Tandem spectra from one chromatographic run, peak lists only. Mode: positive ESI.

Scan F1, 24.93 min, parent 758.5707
-----
594.7717 / 100
741.9708 / 89
740.0476 / 82
639.2799 / 65
677.9991 / 64
701.1818 / 55
612.4054 / 50
704.6824 / 45
294.1616 / 44
698.5657 / 44
682.7960 / 42
261.1616 / 41
714.0791 / 41
630.0623 / 41
712.3516 / 40
715.2318 / 39
393.3859 / 39
504.2562 / 38
342.3463 / 37
622.2063 / 34
624.4042 / 33
288.1458 / 32
722.4857 / 30
699.6718 / 27
463.4490 / 27
630.9099 / 27
728.9255 / 27
666.0097 / 25
-----

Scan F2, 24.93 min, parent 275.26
-----
257.1488 / 100
247.0584 / 28
232.9756 / 22
216.1031 / 20
258.2135 / 19
229.2139 / 18
230.1391 / 16
218.9620 / 14
231.0586 / 12
259.2776 / 10
245.1384 / 10
246.1648 / 9
204.9796 / 9
239.1111 / 9
260.1638 / 9
261.2182 / 9
242.7394 / 7
163.1121 / 7
201.1122 / 7
232.2083 / 6
174.1353 / 6
137.1396 / 6
214.9129 / 6
142.9774 / 5
187.0614 / 5
217.0609 / 5
167.8440 / 5
175.1862 / 5
-----

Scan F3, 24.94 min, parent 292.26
-----
219.0804 / 100
274.2125 / 25
265.1096 / 11
275.1473 / 9
264.1176 / 5
233.0811 / 4
246.0941 / 4
248.2907 / 4
123.1526 / 3
228.1457 / 3
246.9046 / 3
250.1394 / 3
236.1270 / 3
230.1910 / 3
249.0803 / 3
222.0746 / 2
232.1421 / 2
200.0042 / 2
164.1523 / 2
203.0702 / 2
-----

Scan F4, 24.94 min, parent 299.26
-----
281.0689 / 100
282.2026 / 15
263.1533 / 12
253.1353 / 12
257.1195 / 10
240.1670 / 9
271.1318 / 9
241.1091 / 8
239.0197 / 7
254.1296 / 7
266.8890 / 5
185.0640 / 5
256.2999 / 5
284.0918 / 4
270.0119 / 4
235.1905 / 4
243.1371 / 3
213.9984 / 3
227.1262 / 3
272.0628 / 3
242.0766 / 3
230.9577 / 3
264.1013 / 2
177.1109 / 2
243.8800 / 2
213.2619 / 2
187.1541 / 2
-----

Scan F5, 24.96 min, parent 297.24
-----
279.0905 / 100
269.2842 / 19
280.0962 / 14
261.0186 / 11
251.1017 / 11
233.1490 / 8
255.0408 / 7
252.1546 / 7
238.2155 / 7
210.0541 / 5
235.2106 / 5
267.9809 / 5
269.9974 / 5
267.1836 / 5
241.2152 / 5
253.2769 / 4
239.2695 / 4
237.2408 / 4
223.2717 / 4
213.1558 / 4
254.0000 / 3
227.1130 / 3
161.0670 / 3
280.9113 / 3
256.2516 / 3
228.1395 / 3
282.0287 / 3
181.0965 / 2
-----

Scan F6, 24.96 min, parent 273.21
-----
241.0850 / 100
198.9881 / 66
255.1909 / 23
259.1764 / 14
216.9724 / 13
245.0861 / 10
185.1217 / 7
256.0279 / 6
228.0816 / 6
215.0261 / 5
231.0403 / 5
161.0484 / 4
229.0840 / 3
226.9842 / 3
213.2619 / 3
230.1741 / 3
243.1751 / 3
163.0475 / 3
231.9151 / 2
258.1570 / 2
257.1308 / 2
237.0844 / 2
-----

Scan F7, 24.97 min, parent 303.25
-----
285.1893 / 100
286.1188 / 23
258.1676 / 13
275.2188 / 11
260.0683 / 10
259.1046 / 8
243.1572 / 7
229.2150 / 6
267.1188 / 6
243.9955 / 6
257.2744 / 5
247.9771 / 5
204.2498 / 5
247.1265 / 5
231.1452 / 4
175.9863 / 4
276.2213 / 3
230.1178 / 3
187.0322 / 3
205.1908 / 3
191.1704 / 3
287.2043 / 3
159.9722 / 3
241.2487 / 3
221.0948 / 3
235.0437 / 2
253.2261 / 2
-----

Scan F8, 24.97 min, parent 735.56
-----
717.3685 / 100
699.1052 / 47
687.5832 / 27
589.2026 / 25
656.5769 / 20
263.1522 / 16
542.9802 / 15
705.2476 / 12
550.6466 / 12
617.3330 / 12
489.3396 / 11
691.3314 / 10
641.2870 / 10
350.9480 / 10
648.2424 / 8
608.1689 / 8
667.2846 / 7
449.3338 / 7
349.2460 / 7
259.1138 / 7
703.6933 / 7
317.2519 / 6
325.2349 / 6
320.9676 / 5
381.2992 / 5
561.2966 / 5
395.1301 / 5
413.4701 / 4
-----

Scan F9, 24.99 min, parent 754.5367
-----
695.4735 / 100
571.4365 / 17
694.8635 / 4
549.5182 / 4
627.4371 / 3
736.2861 / 2
-----

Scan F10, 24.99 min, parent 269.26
-----
251.0767 / 100
195.0323 / 37
252.1464 / 29
233.1763 / 17
227.1036 / 16
211.0541 / 13
254.1917 / 13
223.9984 / 13
241.0525 / 12
223.0608 / 12
225.2135 / 10
228.0951 / 10
212.1093 / 10
237.2226 / 10
193.9175 / 9
187.2274 / 9
213.0492 / 8
196.1986 / 8
210.2368 / 7
209.1157 / 7
185.1330 / 6
159.1711 / 6
196.7817 / 5
167.1348 / 5
161.0912 / 5
198.2050 / 4
180.2111 / 3
108.9283 / 3
-----

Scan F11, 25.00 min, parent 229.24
-----
211.0936 / 100
101.9554 / 68
201.0790 / 64
87.9678 / 57
116.0124 / 46
102.8802 / 32
214.1588 / 28
185.1371 / 27
183.1599 / 27
170.0299 / 25
74.0221 / 24
211.9876 / 18
202.1337 / 16
88.9941 / 16
187.1369 / 12
188.1305 / 10
215.2095 / 10
145.0692 / 9
151.1066 / 9
155.1335 / 9
193.9901 / 8
173.1378 / 8
116.9974 / 8
86.0710 / 8
147.1372 / 8
125.8961 / 7
131.0949 / 7
110.9025 / 7
-----

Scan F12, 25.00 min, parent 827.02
-----
808.1368 / 100
376.1574 / 73
808.7494 / 60
752.5590 / 55
392.0861 / 49
790.9879 / 48
516.1476 / 41
716.2245 / 40
475.4924 / 39
746.9114 / 34
783.2405 / 33
425.2594 / 31
740.3459 / 31
557.9931 / 28
698.9131 / 26
285.2462 / 26
481.3666 / 24
794.7805 / 24
700.0342 / 24
568.2051 / 24
790.3227 / 23
295.3703 / 22
393.1675 / 22
237.1305 / 19
570.0455 / 16
337.1950 / 16
471.1999 / 16
705.0466 / 15
-----

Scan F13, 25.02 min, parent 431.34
-----
413.2255 / 100
395.4308 / 14
414.0056 / 14
387.3428 / 8
303.3145 / 8
385.3770 / 8
388.1530 / 7
403.3045 / 6
363.1639 / 5
371.4162 / 5
377.1659 / 4
375.3105 / 4
205.1386 / 4
289.0803 / 3
372.9407 / 3
403.8105 / 3
275.2097 / 3
343.2249 / 3
245.2488 / 3
252.2197 / 3
374.2204 / 3
412.1745 / 3
317.2723 / 3
245.8808 / 3
422.3073 / 3
205.9053 / 3
331.1958 / 3
277.1835 / 3
-----

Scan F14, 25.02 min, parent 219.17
-----
203.0779 / 100
201.0322 / 26
202.2313 / 19
177.1013 / 18
161.0502 / 10
191.1404 / 8
175.2115 / 8
136.1543 / 5
176.0759 / 5
187.1711 / 4
158.9229 / 3
174.1689 / 3
123.1327 / 3
199.2321 / 2
109.0414 / 2
148.9442 / 2
133.0188 / 2
163.1879 / 2
-----

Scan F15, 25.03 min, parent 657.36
-----
639.6021 / 100
595.1486 / 54
621.5924 / 54
599.8411 / 40
597.1407 / 36
613.3701 / 27
638.8224 / 26
627.3605 / 24
421.4185 / 22
246.1106 / 21
596.3042 / 20
535.1935 / 20
640.6445 / 19
375.1542 / 17
529.1127 / 16
300.3444 / 14
575.0079 / 14
601.1655 / 13
426.3145 / 13
419.0909 / 13
481.2452 / 13
626.3953 / 12
440.3032 / 12
479.2276 / 11
603.1586 / 11
497.0529 / 10
403.2778 / 10
576.9783 / 10
-----

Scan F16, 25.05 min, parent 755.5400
-----
696.3548 / 100
695.3946 / 33
572.3127 / 28
737.4701 / 14
571.4747 / 8
550.5935 / 6
719.9387 / 6
697.2421 / 6
673.5642 / 5
627.2217 / 5
738.2493 / 4
611.4761 / 4
297.3049 / 4
482.0883 / 4
720.8668 / 4
411.3636 / 3
390.9890 / 3
674.5150 / 3
425.1597 / 2
549.5876 / 2
694.8181 / 2
395.4776 / 2
645.3109 / 2
-----

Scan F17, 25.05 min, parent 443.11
-----
425.1035 / 100
315.1339 / 94
255.1452 / 84
297.2080 / 54
237.1793 / 37
424.2005 / 25
383.2126 / 24
407.2848 / 20
227.1765 / 17
185.0726 / 17
269.1166 / 14
261.0968 / 14
397.0964 / 13
385.1407 / 13
399.3410 / 12
316.2651 / 11
398.0526 / 9
248.0609 / 9
279.2176 / 9
362.9763 / 8
406.2680 / 7
383.9584 / 7
147.0202 / 6
411.0993 / 6
425.9610 / 5
389.0802 / 5
371.4204 / 5
207.1070 / 5
-----

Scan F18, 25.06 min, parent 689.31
-----
671.2659 / 100
653.2717 / 42
670.3046 / 33
672.2872 / 32
360.9079 / 23
587.2386 / 21
647.3080 / 21
645.5521 / 20
589.2554 / 18
563.8427 / 17
652.3314 / 16
461.3483 / 16
412.0641 / 15
497.4575 / 15
561.3831 / 15
488.4038 / 15
601.2978 / 15
562.4613 / 12
626.1815 / 12
609.3664 / 11
660.9617 / 11
625.5481 / 11
631.4811 / 11
455.2491 / 10
541.4144 / 10
462.8417 / 9
382.2850 / 9
502.5381 / 8
-----

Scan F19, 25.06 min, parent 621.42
-----
603.0657 / 100
494.9205 / 43
604.4877 / 40
452.4561 / 32
493.1336 / 28
577.5335 / 28
476.1973 / 27
314.1538 / 26
535.0256 / 24
585.6247 / 24
549.5228 / 23
366.2484 / 22
428.9044 / 22
370.2006 / 22
586.2687 / 22
553.9257 / 19
453.3860 / 19
578.1207 / 19
503.0488 / 18
579.4631 / 17
577.0218 / 16
494.2020 / 15
538.7258 / 15
481.4056 / 15
477.1515 / 15
563.5951 / 14
447.3889 / 14
361.0109 / 14
-----

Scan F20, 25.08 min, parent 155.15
-----
72.9077 / 100
136.9735 / 10
113.0200 / 4
109.1263 / 4
137.9836 / 3
126.9355 / 2
112.0102 / 2
109.9766 / 2
-----

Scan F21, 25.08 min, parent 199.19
-----
181.0415 / 100
171.1583 / 33
157.0117 / 28
82.9370 / 24
114.0589 / 20
97.0529 / 18
94.8759 / 16
121.0269 / 15
107.9958 / 15
111.9499 / 13
107.0303 / 13
98.0133 / 12
156.0952 / 12
101.0132 / 11
128.1625 / 11
155.1526 / 11
143.0536 / 11
114.8448 / 11
82.1180 / 10
72.0583 / 10
93.0378 / 8
139.9731 / 8
176.0445 / 7
115.9151 / 7
100.0654 / 7
163.1219 / 7
85.9135 / 7
95.9960 / 6
-----

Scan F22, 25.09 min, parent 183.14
-----
141.8287 / 100
164.9573 / 50
100.9897 / 18
166.0930 / 18
154.9735 / 17
140.9343 / 16
123.0494 / 11
113.0534 / 10
124.0637 / 8
127.0184 / 8
94.9029 / 7
138.8889 / 6
150.9277 / 5
74.0348 / 5
140.0199 / 4
124.8688 / 3
87.0368 / 3
104.9463 / 3
109.0650 / 2
-----

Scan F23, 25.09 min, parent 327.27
-----
309.1983 / 100
310.2428 / 18
291.2994 / 16
281.2787 / 9
299.2885 / 9
254.3200 / 8
284.2325 / 8
269.2064 / 7
282.2243 / 6
213.1582 / 5
240.1842 / 5
286.2318 / 5
285.2792 / 5
199.1772 / 4
214.1973 / 4
300.2195 / 3
283.1955 / 3
250.8240 / 3
231.1490 / 3
247.1385 / 3
249.2809 / 3
128.8646 / 3
306.2147 / 3
253.2307 / 3
230.2024 / 3
268.2481 / 3
142.9361 / 3
109.1109 / 3
-----

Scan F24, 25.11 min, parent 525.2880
-----
507.3413 / 100
481.2377 / 49
508.1945 / 39
479.1055 / 36
489.3759 / 25
467.3772 / 25
322.1327 / 24
480.6623 / 24
385.3915 / 21
465.4618 / 21
341.3039 / 20
360.2992 / 18
421.4112 / 18
466.2915 / 17
393.2955 / 16
463.4305 / 15
443.3155 / 15
497.0101 / 15
441.4898 / 15
368.0425 / 14
396.9319 / 13
241.2330 / 13
506.3346 / 13
493.3289 / 13
445.1041 / 12
383.2734 / 12
261.1671 / 11
370.9944 / 11
-----

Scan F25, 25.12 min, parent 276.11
-----
258.0821 / 100
233.2468 / 25
218.1261 / 17
248.2260 / 16
257.2285 / 16
217.2548 / 15
234.0016 / 15
230.1202 / 12
168.0481 / 9
206.0687 / 9
161.0796 / 9
164.1546 / 9
259.0765 / 8
232.0989 / 8
215.9796 / 7
204.1142 / 7
260.2943 / 7
205.0595 / 6
231.0423 / 6
261.2027 / 6
198.0458 / 5
202.1059 / 5
220.2022 / 5
215.1475 / 5
135.9252 / 4
234.7895 / 4
163.1049 / 4
104.0211 / 4
-----

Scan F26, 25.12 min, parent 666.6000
-----
648.1606 / 100
539.2681 / 61
649.3937 / 39
651.8992 / 32
549.5551 / 27
570.3519 / 27
622.8771 / 20
631.1592 / 20
347.3654 / 20
455.3065 / 19
477.0974 / 18
296.2010 / 16
494.2316 / 16
606.5104 / 16
313.1994 / 16
407.3371 / 16
607.4650 / 15
638.2386 / 15
336.2000 / 14
361.8104 / 13
458.0920 / 13
493.3674 / 13
620.2728 / 12
590.8115 / 12
540.9764 / 12
552.0308 / 12
369.1565 / 12
545.2343 / 11
-----

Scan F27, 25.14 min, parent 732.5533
-----
714.2943 / 100
476.3329 / 75
601.4622 / 47
715.3754 / 33
721.9362 / 31
669.2977 / 28
467.1725 / 21
695.9617 / 21
496.4099 / 21
644.6296 / 19
478.5111 / 18
704.4028 / 18
475.2876 / 17
482.1661 / 14
676.4659 / 12
445.0609 / 12
527.5585 / 12
492.0320 / 11
549.2560 / 11
692.1948 / 11
688.5543 / 10
422.1413 / 10
689.5356 / 10
391.2359 / 10
414.3239 / 9
674.9755 / 9
552.3629 / 9
415.2022 / 9
-----

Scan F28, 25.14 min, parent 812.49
-----
754.4123 / 100
762.7167 / 7
503.6089 / 7
684.2522 / 7
793.8477 / 6
380.3066 / 5
525.1367 / 5
675.9160 / 5
758.0553 / 4
483.1436 / 4
694.5345 / 4
750.1681 / 3
732.2816 / 3
705.5610 / 3
617.9989 / 3
523.8201 / 3
447.0373 / 3
308.2127 / 2
775.7810 / 2
-----

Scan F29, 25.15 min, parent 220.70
-----
203.0583 / 100
202.0766 / 69
178.9615 / 33
204.0536 / 31
178.0847 / 30
175.0623 / 21
191.9674 / 19
176.9493 / 16
160.9806 / 12
163.0698 / 11
193.1180 / 11
148.1459 / 10
190.1467 / 9
205.1932 / 8
166.0730 / 7
174.1164 / 7
165.0881 / 7
147.0614 / 7
189.0822 / 7
187.9772 / 7
135.0318 / 6
149.0132 / 6
160.1284 / 6
137.0598 / 6
180.2192 / 5
114.1315 / 5
184.9410 / 5
164.2068 / 5
-----

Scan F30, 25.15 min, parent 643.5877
-----
627.2905 / 100
626.5505 / 85
564.3367 / 36
341.2040 / 35
439.1511 / 34
517.4819 / 32
609.5171 / 32
600.1471 / 28
291.3051 / 28
470.4165 / 27
534.0726 / 26
546.3959 / 26
465.3680 / 25
615.6218 / 23
541.1188 / 23
507.5949 / 22
499.4788 / 22
265.1718 / 20
625.3088 / 20
587.3420 / 20
544.2225 / 19
516.4338 / 19
509.2213 / 18
625.8519 / 18
385.2708 / 18
467.4048 / 18
545.4008 / 18
604.3201 / 17
-----

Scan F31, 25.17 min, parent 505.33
-----
487.1839 / 100
423.1645 / 35
463.4463 / 31
331.2333 / 30
488.2152 / 26
387.2996 / 23
474.9746 / 20
461.2944 / 19
437.4177 / 18
377.3388 / 17
469.2717 / 15
462.4750 / 14
426.0570 / 14
342.6610 / 13
367.1465 / 12
335.3971 / 12
456.8339 / 12
343.2169 / 11
444.9009 / 11
362.3073 / 10
458.7358 / 9
478.3293 / 9
419.1469 / 8
341.2197 / 8
428.3506 / 8
386.3804 / 8
404.9792 / 8
447.4020 / 8
-----

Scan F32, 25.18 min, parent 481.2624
-----
463.0246 / 100
462.1888 / 26
464.2427 / 22
445.1860 / 20
437.3346 / 20
463.5674 / 17
353.2126 / 16
436.2561 / 14
395.3530 / 11
419.3847 / 11
388.1467 / 10
435.2700 / 10
361.0758 / 9
413.0826 / 9
421.1217 / 8
454.1123 / 8
358.8903 / 8
323.2709 / 7
300.2985 / 6
382.9866 / 6
446.2903 / 6
369.0427 / 6
399.0144 / 5
422.0437 / 5
453.3029 / 5
314.3042 / 5
307.1379 / 5
391.1676 / 5
-----

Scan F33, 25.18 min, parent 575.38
-----
557.2527 / 100
556.6123 / 43
529.3578 / 40
558.3336 / 35
310.3030 / 33
557.7969 / 33
539.1812 / 31
530.1429 / 29
350.1518 / 27
532.2435 / 26
495.1759 / 22
448.3712 / 20
515.3849 / 19
315.0974 / 19
447.4877 / 17
508.4712 / 17
548.2816 / 16
566.3754 / 16
486.0389 / 15
516.1602 / 15
482.8510 / 15
213.2623 / 14
454.8940 / 13
493.3292 / 13
444.9379 / 13
439.1725 / 12
535.5619 / 12
409.7014 / 12
-----

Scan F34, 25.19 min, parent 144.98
-----
126.9291 / 100
84.8776 / 60
98.8768 / 32
114.0137 / 21
127.9188 / 15
103.1014 / 15
73.0481 / 11
101.0125 / 8
88.0615 / 4
62.0313 / 4
102.1201 / 4
96.1279 / 3
111.9682 / 2
68.0275 / 2
-----

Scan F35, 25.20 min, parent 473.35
-----
431.1718 / 100
413.2533 / 91
455.1743 / 80
456.3487 / 16
413.9238 / 16
429.2255 / 14
325.2942 / 10
415.1533 / 10
437.2119 / 9
430.1109 / 8
410.1565 / 8
387.3141 / 7
443.3028 / 7
317.2476 / 7
399.3752 / 7
427.3496 / 7
404.9631 / 6
428.2351 / 6
375.2720 / 6
312.2351 / 5
383.0917 / 5
426.3488 / 5
393.3747 / 5
441.3738 / 5
220.1134 / 5
450.0367 / 5
259.1079 / 4
348.1539 / 4
-----

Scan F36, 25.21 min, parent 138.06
-----
138.0620 / 100
97.0084 / 31
121.0557 / 23
110.0015 / 7
119.9048 / 6
109.0365 / 1
110.8710 / 1
-----

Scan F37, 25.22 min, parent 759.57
-----
715.2635 / 100
741.4389 / 71
631.3232 / 62
701.6177 / 58
453.0560 / 53
721.1967 / 46
613.1770 / 36
556.1349 / 31
615.6277 / 30
677.3804 / 29
409.2336 / 28
723.1611 / 27
448.8950 / 24
569.4711 / 24
400.3473 / 23
650.0715 / 23
743.2506 / 22
292.0091 / 22
581.1473 / 21
709.4904 / 20
576.5106 / 20
668.8246 / 18
340.1228 / 18
713.8374 / 17
397.1702 / 17
740.8451 / 17
504.7887 / 17
639.5338 / 16
-----

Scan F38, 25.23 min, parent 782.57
-----
702.4382 / 100
764.4333 / 94
765.1233 / 90
765.6435 / 60
720.8867 / 53
306.1754 / 51
655.5569 / 39
501.7991 / 39
736.6264 / 38
598.1471 / 36
572.0779 / 36
441.2437 / 35
707.9662 / 33
451.8668 / 28
607.1734 / 27
591.9865 / 24
358.2238 / 24
560.2624 / 23
597.0927 / 23
724.8189 / 22
528.1450 / 22
678.5916 / 22
722.2349 / 22
755.6130 / 21
666.4111 / 21
508.2869 / 19
586.3347 / 18
533.9525 / 18
-----

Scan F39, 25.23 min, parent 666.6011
-----
649.1472 / 100
539.5242 / 80
413.0160 / 65
630.9083 / 64
466.3625 / 62
621.7576 / 61
622.4063 / 53
595.3230 / 53
544.9782 / 51
414.1361 / 48
566.9789 / 38
452.4221 / 35
617.2205 / 34
649.8325 / 33
628.0112 / 32
359.3677 / 32
624.3036 / 28
599.1678 / 28
389.3804 / 28
505.8244 / 27
637.5077 / 26
425.9845 / 25
477.5637 / 24
593.0792 / 24
609.5683 / 22
521.3510 / 22
449.3300 / 21
275.2335 / 21
-----

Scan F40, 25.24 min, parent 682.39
-----
664.0438 / 100
555.2499 / 51
654.2993 / 50
446.6799 / 48
665.1964 / 41
635.9506 / 39
653.5288 / 38
520.9614 / 36
346.9838 / 35
526.0948 / 29
537.0654 / 25
638.2033 / 24
609.2732 / 24
428.4812 / 22
504.1751 / 22
516.7625 / 21
518.0079 / 20
613.9670 / 19
361.3943 / 19
396.3262 / 18
352.2234 / 16
596.4915 / 15
435.4706 / 15
568.8181 / 14
455.7544 / 14
554.2838 / 13
388.9062 / 13
600.3676 / 13
-----

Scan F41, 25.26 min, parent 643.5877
-----
625.1695 / 100
599.2133 / 81
615.2457 / 38
583.2001 / 32
365.0771 / 31
581.5316 / 28
396.2765 / 21
625.7408 / 21
515.3230 / 21
606.9186 / 20
551.3300 / 18
573.0883 / 17
279.2424 / 17
325.2213 / 17
380.9674 / 16
553.2448 / 16
523.1805 / 14
587.3018 / 14
441.2384 / 14
613.4727 / 13
195.0616 / 13
571.4487 / 12
507.8676 / 12
293.0049 / 12
427.3559 / 11
541.2872 / 11
385.2530 / 11
626.4610 / 11
-----

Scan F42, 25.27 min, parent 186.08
-----
167.9888 / 100
143.9118 / 37
125.9358 / 20
137.9973 / 9
140.1437 / 8
157.9322 / 8
168.9788 / 8
126.9881 / 7
130.0199 / 4
96.1228 / 4
116.0458 / 4
98.0655 / 4
159.0537 / 3
142.0769 / 3
175.2163 / 3
170.8308 / 3
59.8913 / 2
154.9332 / 2
-----

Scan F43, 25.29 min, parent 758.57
-----
678.5658 / 100
715.3676 / 77
739.8023 / 75
639.3607 / 70
714.4870 / 56
670.0808 / 55
598.7414 / 45
723.2983 / 43
632.7101 / 42
655.5466 / 42
740.6625 / 36
426.9118 / 36
240.2659 / 35
522.4095 / 34
446.0973 / 32
640.3180 / 32
630.5539 / 31
586.1838 / 29
646.2189 / 25
423.4582 / 24
636.8644 / 23
677.7007 / 23
520.0347 / 23
370.8718 / 22
535.2505 / 22
727.9529 / 21
618.8323 / 21
581.0873 / 18
-----

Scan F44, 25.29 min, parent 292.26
-----
219.0816 / 100
274.1986 / 48
264.2038 / 8
249.1266 / 7
232.9208 / 7
248.1613 / 7
277.2717 / 6
246.1348 / 5
220.9985 / 5
275.1611 / 4
178.1806 / 4
250.1082 / 4
271.6971 / 4
230.0630 / 3
247.1391 / 3
176.0728 / 3
232.1450 / 3
250.9104 / 2
217.1582 / 2
222.1491 / 2
-----

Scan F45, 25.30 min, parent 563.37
-----
545.0970 / 100
519.2755 / 39
527.1105 / 34
495.5687 / 22
506.5632 / 21
536.1399 / 20
546.2039 / 18
505.3130 / 13
361.2784 / 12
417.0086 / 12
521.8516 / 11
517.1695 / 11
523.1519 / 11
509.1664 / 10
378.1772 / 9
320.3951 / 9
521.2288 / 9
528.4005 / 8
480.1488 / 8
482.3373 / 7
504.2329 / 7
319.2482 / 7
457.3781 / 7
549.2131 / 7
376.0544 / 7
421.3429 / 7
381.1529 / 7
227.2030 / 6
-----

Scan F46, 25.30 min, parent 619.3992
-----
601.0211 / 100
575.1478 / 83
583.2613 / 61
601.6833 / 57
576.1351 / 56
419.3526 / 55
513.1573 / 41
295.0678 / 37
531.5145 / 31
537.3334 / 28
551.1496 / 26
505.3253 / 26
355.1404 / 25
445.5213 / 24
545.8272 / 23
577.8124 / 22
562.7222 / 22
516.4339 / 19
560.1712 / 19
287.0785 / 18
485.4608 / 17
456.0994 / 16
552.0449 / 16
548.4081 / 15
532.1826 / 14
511.9554 / 14
520.2454 / 14
602.4625 / 14
-----

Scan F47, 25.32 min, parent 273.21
-----
241.0334 / 100
199.0695 / 47
255.1223 / 46
255.9605 / 21
214.0313 / 19
227.0786 / 18
245.0539 / 15
188.1240 / 12
217.0447 / 11
259.2051 / 11
213.0611 / 10
228.1738 / 9
229.1654 / 8
185.1212 / 7
230.1249 / 7
215.2524 / 7
204.2289 / 7
149.9653 / 6
245.9549 / 6
256.7378 / 6
182.1557 / 6
127.9513 / 6
113.9833 / 5
203.2184 / 5
216.1574 / 5
210.9288 / 5
134.9890 / 4
171.0149 / 4
-----

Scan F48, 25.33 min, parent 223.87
-----
205.1534 / 100
206.1527 / 83
182.9081 / 77
163.0094 / 48
176.8924 / 42
178.0690 / 32
164.0582 / 28
195.0733 / 26
179.1641 / 24
164.8791 / 21
180.8488 / 20
196.1127 / 15
207.0718 / 13
208.1066 / 12
161.0720 / 11
182.2085 / 11
154.0794 / 10
147.0100 / 10
192.1433 / 9
139.0960 / 9
200.8365 / 8
134.8785 / 8
149.1122 / 7
167.0826 / 7
131.1613 / 5
151.9818 / 5
153.1010 / 5
187.0591 / 5
-----

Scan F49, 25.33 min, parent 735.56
-----
655.2855 / 100
410.4911 / 69
717.9823 / 68
443.6526 / 66
717.3773 / 59
645.3978 / 57
699.2923 / 53
543.4811 / 47
393.1311 / 46
352.4031 / 45
382.4235 / 40
481.3302 / 39
213.0598 / 36
619.1611 / 32
676.3143 / 32
688.9847 / 29
611.5126 / 29
607.1139 / 27
660.9160 / 27
605.3303 / 27
424.2071 / 26
657.1166 / 25
700.1646 / 24
551.5361 / 24
651.1106 / 23
457.4191 / 23
375.2458 / 22
593.2043 / 22
-----

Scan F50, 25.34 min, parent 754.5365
-----
695.3759 / 100
571.4153 / 17
736.2277 / 3
473.2954 / 2
-----

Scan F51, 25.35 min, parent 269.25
-----
237.0652 / 100
251.1285 / 47
219.2274 / 43
195.0083 / 16
227.0740 / 11
163.1377 / 10
254.0324 / 9
199.2152 / 9
213.1251 / 8
252.1114 / 8
210.0334 / 8
241.1505 / 7
171.0453 / 6
242.1724 / 5
223.0814 / 5
226.1649 / 5
239.2347 / 5
233.0690 / 4
255.1714 / 4
225.1336 / 4
95.0102 / 4
111.0455 / 4
253.1951 / 4
185.0687 / 3
197.2201 / 3
123.1415 / 3
167.1252 / 3
135.0468 / 3
-----

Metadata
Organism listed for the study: Coral reef sea water
Instrument: 7T LTQ FT Ultra, Thermo Fisher Scientific
Treatment: off reef seawater
Setting: near-shore hard bottom reef
Method: reverse phase LC, positive ESI, FT-ICR
Material: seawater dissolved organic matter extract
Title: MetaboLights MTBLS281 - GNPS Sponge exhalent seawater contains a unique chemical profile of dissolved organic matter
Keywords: Coral reef sea water
Accession: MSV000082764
